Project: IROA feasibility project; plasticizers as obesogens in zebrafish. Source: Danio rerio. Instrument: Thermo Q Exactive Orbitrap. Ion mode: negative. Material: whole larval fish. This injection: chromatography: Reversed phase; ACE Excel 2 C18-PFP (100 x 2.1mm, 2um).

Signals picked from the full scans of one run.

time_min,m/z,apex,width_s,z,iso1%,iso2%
17.04,225.078,2.0e4,1,-,-,-
17.04,210.066,6.0e4,3,-,-,-
17.04,225.089,4.2e4,2,-,-,-
17.04,125.035,1.1e5,6,-,-,-
17.05,98.012,6.8e4,5,-,-,-
17.05,97.040,9.0e4,2,-,-,-
17.05,137.023,3.7e4,3,-,-,-
17.05,81.004,2.5e4,2,-,-,-
17.05,94.004,1.3e5,3,-,-,-
17.05,83.103,4.0e4,1,-,-,-
17.05,131.192,3.3e4,1,-,-,-
17.05,82.945,2.7e4,1,-,-,-
17.05,125.031,2.1e4,3,-,-,-
17.05,112.023,2.0e4,5,-,-,-
17.06,82.947,2.2e4,2,-,-,-
17.07,80.974,2.8e4,9,-,-,-
17.07,85.004,1.2e5,7,-,-,-
17.08,133.060,3.1e4,2,-,-,-
17.08,77.014,6.3e4,3,-,-,-
17.08,112.015,3.2e4,5,-,-,-
17.08,83.001,2.0e4,7,-,-,-
17.09,87.019,7.0e4,6,-,-,-
17.15,115.051,3.1e4,9,-,-,-
17.29,92.025,5.5e4,3,-,-,-
